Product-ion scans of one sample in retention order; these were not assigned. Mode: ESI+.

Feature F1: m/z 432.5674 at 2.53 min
336.6860 314
322.6832 236
288.1538 577
283.1765 573
274.1571 999
245.1135 955
225.0974 314
186.1223 250
129.1040 373
112.0499 261

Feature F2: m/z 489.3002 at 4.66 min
489.3000 999
470.2932 524
453.2644 294
413.2644 479
352.0342 316
327.1660 308
309.0934 344
295.1565 303
291.0185 280
180.9559 308

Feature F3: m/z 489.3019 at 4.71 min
489.2988 999
472.2827 84
471.2835 116
470.2900 265
462.2670 68
437.4788 76
424.7385 69
414.2796 67
413.2681 257
319.1862 69

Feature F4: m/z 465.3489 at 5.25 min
411.1425 205
321.2590 187
278.1834 196
269.1434 205
227.1741 172
184.0734 999
178.0955 175
113.0956 178
102.0569 205
94.9500 172

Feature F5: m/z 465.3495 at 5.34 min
405.1951 120
303.1568 124
281.2045 131
272.1487 126
184.0736 999
176.0746 139
156.0749 120
156.0302 114
129.1416 120
124.1047 129

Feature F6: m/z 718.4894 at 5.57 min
575.4980 55
437.1906 127
375.1557 45
305.2884 201
304.2849 999
302.2654 51
300.2874 43
197.0703 45
184.0871 46
142.9435 49

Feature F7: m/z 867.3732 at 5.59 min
575.1239 43
459.1408 46
456.1750 55
455.1668 127
454.2396 41
454.1700 245
453.1681 999
438.1941 43
437.1878 50
432.9641 41

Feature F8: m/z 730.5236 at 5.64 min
437.1909 116
335.0691 116
324.0347 125
317.3247 372
316.3202 999
306.9792 116
243.1570 123
185.0674 127
184.0710 267
134.0807 134

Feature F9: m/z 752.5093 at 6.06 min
438.2004 435
437.1928 999
380.9378 125
367.1715 131
351.3335 138
338.2968 170
307.9518 119
184.0729 362
145.1001 140
123.1169 152

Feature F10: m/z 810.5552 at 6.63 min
793.4965 77
291.2354 90
266.1385 65
247.2061 81
234.2298 72
208.0038 65
184.0733 999
177.1135 154
133.0856 351
131.0732 116

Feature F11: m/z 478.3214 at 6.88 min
478.3217 999
476.4740 93
475.3937 59
403.2999 61
341.3048 75
229.1436 62
183.1575 57
144.0076 73
141.0673 61
119.0918 83

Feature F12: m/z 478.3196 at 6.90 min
478.3216 999
476.4629 69
423.3007 121
375.2668 73
343.2390 101
341.3077 94
324.3260 85
251.2382 69
215.0302 68
186.0744 65

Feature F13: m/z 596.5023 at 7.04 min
459.4122 171
415.4172 166
307.2156 166
299.2574 171
297.2323 188
292.8385 178
272.3162 185
271.3171 268
270.3136 999
119.0846 263

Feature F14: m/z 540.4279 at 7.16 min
540.4260 837
510.3669 155
345.1908 148
297.1699 440
271.2839 264
270.3149 695
270.2807 999
184.0731 198
169.0857 199
133.0860 139

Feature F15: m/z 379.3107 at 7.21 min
379.3091 999
343.2319 121
283.2479 132
264.2682 108
227.1951 106
211.0989 104
194.0791 119
184.0681 191
125.0008 98
95.0604 128

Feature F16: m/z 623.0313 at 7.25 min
623.0246 809
492.3676 483
368.0819 375
286.3407 402
285.2385 369
272.2292 733
271.2229 999
151.0923 375
138.0570 391
135.9885 364

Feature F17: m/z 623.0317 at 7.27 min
623.0372 681
558.0178 492
539.9983 604
371.1930 434
331.9508 420
271.2251 999
270.3168 362
263.2442 367
245.2319 410
177.1100 459

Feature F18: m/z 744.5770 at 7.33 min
742.5316 68
606.5446 144
605.5503 75
604.5286 70
602.5250 78
601.5191 168
482.3540 69
185.0741 142
184.0726 999
125.0010 74

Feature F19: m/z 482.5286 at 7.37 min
482.5304 999
466.3488 169
465.3518 134
389.2930 134
379.3621 186
254.2867 228
215.0829 130
199.0200 165
146.0954 128
129.0976 182

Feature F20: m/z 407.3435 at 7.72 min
407.3416 999
405.3101 140
317.2223 126
265.2703 205
264.2713 352
195.1234 340
184.0735 686
184.0385 134
140.0730 128
130.1646 138

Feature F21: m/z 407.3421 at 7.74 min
407.3429 999
389.3010 68
303.1533 64
264.2682 204
252.1658 75
184.0718 252
183.1874 78
182.0874 70
125.0187 63
125.0004 104

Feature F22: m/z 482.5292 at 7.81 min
482.5292 999
464.5174 207
286.3072 111
282.3190 183
268.2828 87
258.2774 95
254.2806 441
240.2762 99
226.2520 126
123.1147 130

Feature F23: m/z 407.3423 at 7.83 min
407.3433 999
346.2070 41
337.2056 54
331.2162 69
305.2300 45
264.2687 60
247.2440 42
184.0732 198
182.0842 44
114.0893 41

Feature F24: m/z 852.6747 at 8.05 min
850.6816 82
723.5016 99
648.7030 77
467.3455 85
204.0854 77
187.0710 85
186.0756 188
185.0754 149
184.0719 999
173.0621 77

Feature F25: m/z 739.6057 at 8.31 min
683.5026 48
682.4788 65
599.5147 59
599.5016 70
415.2238 50
382.3019 102
381.2980 342
186.0806 90
185.0770 154
184.0741 999

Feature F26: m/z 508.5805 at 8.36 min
508.5804 999
493.5482 110
282.2965 87
263.2506 122
219.2188 93
212.0820 89
193.1664 87
177.1100 107
140.1435 156
133.0881 171

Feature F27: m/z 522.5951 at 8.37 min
522.5981 999
464.5500 159
425.4172 136
327.2666 159
240.2736 149
237.2207 140
140.1436 128
133.0882 132
120.0984 161
115.1102 140

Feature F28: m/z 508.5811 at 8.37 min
508.5818 999
488.3535 86
416.4798 91
286.3275 104
270.3219 92
258.2818 170
253.2686 89
186.0747 133
122.0955 113
85.9081 98

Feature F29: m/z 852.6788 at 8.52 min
852.6802 102
579.5151 91
577.5182 85
366.1385 87
359.1478 78
185.1022 93
185.0736 123
184.0718 999
140.0681 76
137.9401 79

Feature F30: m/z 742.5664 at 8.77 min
742.5775 87
683.4901 128
682.4704 48
605.5533 96
603.5372 79
537.5157 50
186.0794 48
185.0768 55
184.0737 999
146.9824 140

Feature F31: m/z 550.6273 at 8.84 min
550.6258 999
411.3842 184
233.2272 141
184.0710 115
177.1154 105
135.1139 105
133.0871 105
121.0283 112
110.1034 103
102.0690 139

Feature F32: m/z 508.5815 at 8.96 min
508.5796 999
506.5244 103
492.5417 221
463.3531 119
282.3199 108
270.2801 109
198.1822 103
151.1432 99
140.0728 93
97.0670 103

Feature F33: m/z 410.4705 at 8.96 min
410.4701 999
352.3917 121
264.2661 165
201.1482 121
193.0888 112
184.0717 210
179.1046 110
161.0429 116
125.0022 178
109.1013 186

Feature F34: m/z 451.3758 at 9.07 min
451.3753 413
437.5000 229
436.4853 695
282.3143 419
258.2760 197
254.2855 539
230.2507 404
226.2522 999
198.2188 300
97.1062 169

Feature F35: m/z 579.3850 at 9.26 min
577.3510 167
550.4895 162
548.7653 159
520.5833 228
507.5766 173
315.3096 182
285.2960 745
284.2957 999
252.1940 179
248.2291 159

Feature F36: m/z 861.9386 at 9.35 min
578.5168 176
524.6008 144
523.6005 596
522.5989 999
521.4557 169
442.2964 276
441.2982 191
283.0215 307
279.2044 153
184.0744 445

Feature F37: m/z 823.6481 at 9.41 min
823.6541 359
765.5004 93
627.5453 95
484.5317 177
483.5377 255
482.5304 751
291.2359 87
184.0731 999
130.1444 95
124.9979 125

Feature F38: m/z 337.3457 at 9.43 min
214.1075 877
184.1734 646
174.0941 731
172.1404 889
170.1044 719
155.1202 695
154.1201 999
130.1533 950
130.1215 695
116.1023 865

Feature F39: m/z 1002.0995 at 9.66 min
809.5761 45
567.3260 44
538.5775 48
524.6009 165
523.6591 60
523.6008 308
522.6761 135
522.5947 999
487.4043 42
184.0733 42

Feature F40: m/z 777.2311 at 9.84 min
523.5985 348
522.5939 379
429.0837 264
371.1012 318
357.0643 270
355.0711 579
301.1366 296
299.0605 461
223.0610 363
184.0724 999

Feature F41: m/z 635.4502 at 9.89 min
635.4551 999
633.6243 488
633.4945 454
632.6130 729
632.5104 165
574.3811 160
295.2205 170
282.2783 203
265.2722 239
264.2679 246

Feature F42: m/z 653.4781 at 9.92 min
653.4811 293
387.3126 133
373.2378 180
370.3600 135
294.1204 126
265.2752 180
264.2681 999
253.2728 121
252.2692 291
159.1022 123

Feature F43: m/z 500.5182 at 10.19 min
500.5210 999
498.4957 121
326.3336 85
296.3062 85
286.3193 170
242.2506 92
149.1365 85
149.0710 85
133.0855 108
120.0793 97

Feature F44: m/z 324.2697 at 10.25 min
324.2729 999
322.1978 98
286.3132 87
255.0624 102
179.1449 107
139.1086 106
112.0231 85
105.0710 102
99.0156 131
95.0857 76

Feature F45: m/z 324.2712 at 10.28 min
324.2714 999
205.9497 68
198.1769 61
197.1150 50
172.9499 79
149.1360 61
141.0605 55
126.0409 55
115.0765 52
99.0124 101

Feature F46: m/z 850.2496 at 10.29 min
445.1173 267
429.0863 399
372.1033 258
371.1006 999
359.0280 271
356.0745 451
355.0713 965
299.0586 352
297.0805 380
223.0648 290

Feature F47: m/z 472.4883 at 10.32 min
472.4863 999
470.5525 132
470.3764 280
456.4745 150
428.3114 139
343.2108 134
331.3470 150
331.1877 132
321.2931 220
106.0780 187

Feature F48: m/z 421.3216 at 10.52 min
421.3217 999
374.2671 156
299.2861 133
281.1346 136
272.1225 151
263.1283 158
210.8133 133
209.1111 124
149.0996 163
125.0943 165

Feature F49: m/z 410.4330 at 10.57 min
410.4362 999
392.7625 191
356.3800 151
214.2318 137
201.2077 169
186.1870 130
158.1532 288
137.1310 200
111.1169 140
102.0847 173

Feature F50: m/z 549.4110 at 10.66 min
549.4082 267
492.5522 240
324.1584 175
323.1492 293
306.1450 187
305.1402 999
300.2641 165
299.2202 364
193.0119 563
121.1007 163

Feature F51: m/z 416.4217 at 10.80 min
416.4200 999
414.3671 63
406.8734 78
338.1549 64
317.1805 76
233.0732 77
209.1637 74
137.0906 63
135.0826 83
97.0995 71

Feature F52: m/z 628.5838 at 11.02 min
626.6802 142
561.7256 101
561.5866 633
560.5839 999
542.5662 113
497.4580 98
389.3954 101
264.3304 98
206.1579 102
205.0975 118

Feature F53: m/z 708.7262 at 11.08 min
665.7096 136
664.6503 415
663.6547 921
608.5759 432
607.5766 999
552.4991 261
551.4990 312
495.4132 280
185.1347 121
184.1330 255

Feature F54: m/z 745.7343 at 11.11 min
687.6426 413
687.1960 199
686.6452 557
685.6409 999
663.6628 292
607.5848 225
605.7365 326
551.4931 254
184.1377 271
164.0533 332

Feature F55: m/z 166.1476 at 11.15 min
130.1042 81
125.1142 101
124.1236 999
123.1178 128
109.1085 126
109.0711 93
107.0931 108
104.0800 126
95.0912 106
62.9342 123

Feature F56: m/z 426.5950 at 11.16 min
424.6833 709
409.6598 467
246.2287 524
198.1025 620
172.2219 999
171.0777 508
138.1807 637
124.1267 588
121.1042 508
95.1164 443

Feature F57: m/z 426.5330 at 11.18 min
280.3496 246
254.3202 999
251.1706 242
232.1353 223
231.2849 233
202.2462 407
198.2512 653
170.2150 233
162.0713 223
109.1194 236

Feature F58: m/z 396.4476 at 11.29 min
396.4450 999
387.8820 124
312.3486 122
308.3532 211
298.3345 185
294.3409 120
284.3139 291
130.1308 259
123.1275 131
112.1289 118

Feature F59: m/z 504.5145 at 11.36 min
504.5122 999
502.5222 85
502.4849 73
410.2407 62
392.1895 66
284.2917 96
268.2999 72
254.2918 65
240.2696 102
238.2478 69

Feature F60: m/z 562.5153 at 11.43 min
562.5139 999
559.5426 150
559.4677 187
523.5634 382
522.5609 578
286.3134 208
284.2822 158
282.2889 148
264.2649 185
124.0871 154

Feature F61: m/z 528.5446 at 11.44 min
528.5486 604
526.5788 468
526.5267 415
526.3948 252
525.5743 999
282.3099 448
270.2429 256
258.2877 315
255.2818 319
171.1192 246

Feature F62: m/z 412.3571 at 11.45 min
412.3583 999
410.4627 203
410.4351 408
409.6762 127
179.1074 115
172.1689 120
158.1521 235
150.1425 129
125.0941 161
97.0729 118

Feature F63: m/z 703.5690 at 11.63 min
701.5714 133
700.5715 126
495.5636 121
480.5418 141
233.1677 118
205.1075 130
184.0718 999
132.0984 116
125.0000 121
124.0871 113

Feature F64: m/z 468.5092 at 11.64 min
468.5096 776
466.5318 999
450.5000 124
268.2966 85
258.2774 116
255.2841 74
244.2606 106
242.2485 71
240.2694 104
226.2544 69

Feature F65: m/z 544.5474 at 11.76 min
544.5460 308
542.5623 886
541.5988 486
541.5537 999
541.4583 144
528.5024 144
492.2330 156
459.2825 144
175.1164 178
120.0270 214

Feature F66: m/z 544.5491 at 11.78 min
544.5554 213
542.5620 831
541.6025 353
541.5883 532
541.5562 999
431.2909 188
359.3978 188
279.2717 262
259.2385 179
149.0586 205

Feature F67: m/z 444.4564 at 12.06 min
444.4565 999
442.4045 303
441.5126 95
341.2202 82
259.1255 85
233.0962 89
203.1803 94
193.0029 81
137.0544 79
121.0565 78

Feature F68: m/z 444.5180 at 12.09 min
444.5174 999
442.4608 109
361.3047 122
360.0815 118
263.2138 111
213.1528 128
189.0851 113
166.1153 139
136.0195 115
95.0584 141

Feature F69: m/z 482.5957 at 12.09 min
480.5736 526
464.5699 552
438.4484 388
286.3566 421
272.3315 421
258.3166 618
254.3165 999
228.2614 414
212.7786 368
124.1036 440

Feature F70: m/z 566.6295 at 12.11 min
284.3358 74
283.3214 49
282.3185 192
265.3090 221
264.3055 999
253.3071 55
252.3042 108
236.2673 41

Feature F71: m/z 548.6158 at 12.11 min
532.6117 314
282.3548 250
265.3037 314
264.3079 999
254.3193 282
252.3082 247
191.0938 203
182.0391 229
151.1689 356
138.1138 200

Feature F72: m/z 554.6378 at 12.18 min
554.6458 736
552.6845 999
534.6543 211
534.6264 286
521.6474 219
268.3376 575
254.3193 182
226.2799 224
139.0858 180
105.9656 211

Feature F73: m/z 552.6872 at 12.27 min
552.6885 999
550.7061 589
550.6714 178
549.6747 162
534.6833 165
534.6285 275
532.6166 566
268.3385 444
266.3227 180
167.1634 165

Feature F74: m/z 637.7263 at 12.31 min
495.6610 94
283.3277 135
283.3010 111
282.3512 101
282.3195 514
278.3327 101
265.3076 240
264.3061 999
250.2914 147
202.1518 94

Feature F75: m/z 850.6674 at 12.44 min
850.6674 999
578.5153 250
552.5186 217
509.0092 220
309.2774 352
253.1064 190
243.9502 235
241.1425 190
184.0756 184
134.0963 184

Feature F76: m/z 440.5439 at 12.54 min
438.5336 608
438.2898 699
306.2531 572
284.3295 518
282.3542 518
244.2588 636
241.3039 999
226.2867 490
198.2427 999
164.9412 500

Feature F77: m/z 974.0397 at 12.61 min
850.6779 42
828.1769 43
510.5562 40
509.5518 269
508.5480 695
467.5001 331
466.4979 999
452.9465 55
329.0703 44

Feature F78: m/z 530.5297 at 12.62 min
530.5275 999
528.5492 142
488.4768 119
452.3943 60
332.2017 60
271.2844 68
237.1051 53
191.1638 56
124.0841 109
109.1006 58

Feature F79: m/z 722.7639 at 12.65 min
722.7634 999
666.5715 284
579.6052 150
508.6153 143
323.1910 141
283.3024 156
260.2055 224
212.1880 141
184.0974 182
118.1046 137

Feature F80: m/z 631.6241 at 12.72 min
628.6438 70
531.5267 100
196.1090 71
182.1882 68
167.1003 75
125.0869 169
124.0873 999
123.0936 314
82.8716 80
63.9236 72

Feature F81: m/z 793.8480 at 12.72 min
710.3701 93
709.3792 192
510.5614 137
509.5454 503
508.5418 999
482.5269 109
288.1878 116
286.1823 307
205.1234 94
166.0817 93

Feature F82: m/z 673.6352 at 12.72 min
671.6157 157
670.6170 163
508.5384 109
167.0983 113
166.0980 999
164.1151 156
162.0999 109
124.0873 149
117.0919 100
53.8999 103

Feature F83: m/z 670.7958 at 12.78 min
670.7985 638
668.5887 126
509.6939 157
365.2139 149
167.1309 126
166.1440 999
162.1456 199
150.1473 128
133.1271 120
124.1201 342

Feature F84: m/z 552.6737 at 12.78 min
550.6989 666
550.6588 225
534.6288 254
533.6172 243
532.6126 230
509.6167 399
508.6083 999
283.3526 216
282.3519 391
254.3125 254

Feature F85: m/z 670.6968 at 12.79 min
670.6947 425
668.8049 167
668.5025 254
412.5037 153
166.1182 999
165.1361 188
163.1117 190
128.0675 157
125.9683 149
124.1054 231

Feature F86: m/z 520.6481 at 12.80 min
520.6434 999
518.4910 502
506.7039 315
473.4394 379
296.3715 526
268.3323 610
264.3053 458
256.2911 354
254.3118 580
192.1379 325

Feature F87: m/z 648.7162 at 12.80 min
646.7204 149
630.7006 140
282.3512 255
282.3125 239
266.3067 140
265.3046 337
264.3037 999
252.2976 179
139.1017 166
138.1080 180

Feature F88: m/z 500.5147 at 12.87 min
498.5527 659
497.5468 999
480.5438 175
479.5408 202
299.1891 144
287.3137 152
286.3194 156
268.2989 188
241.2696 184
226.0847 152

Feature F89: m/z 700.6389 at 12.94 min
700.6479 221
632.5577 130
405.2956 92
315.2927 104
293.1660 92
195.1388 120
191.1305 93
190.1077 92
184.0734 999
164.0108 113

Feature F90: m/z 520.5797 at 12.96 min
520.5775 515
482.5271 999
464.5255 171
282.2772 245
268.3008 197
264.2680 234
254.2855 452
246.8405 179
121.0981 202
112.1210 163

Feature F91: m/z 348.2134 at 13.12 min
248.1512 143
232.7906 79
231.1408 130
230.1390 999
207.1224 80
206.1418 130
189.1088 96
149.0644 76
148.0867 415
127.1095 84

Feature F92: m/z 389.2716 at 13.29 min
380.2705 218
372.2765 193
371.7647 277
371.2637 999
362.7555 193
362.3725 182
362.2596 339
264.2717 209
252.1499 222
184.0681 279

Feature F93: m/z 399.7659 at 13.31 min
380.2568 215
379.7497 239
379.2475 311
371.2624 282
370.2411 290
328.1999 273
264.2699 664
256.0036 814
251.1253 232
184.0734 999

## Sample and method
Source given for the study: Pseudomonas aeruginosa group
Mass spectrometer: maXis
Material: sputum culture in artificial CF medium
Setting: pH 6
Health: cystic fibrosis
Dataset: WinCF pH Experiments
Accession: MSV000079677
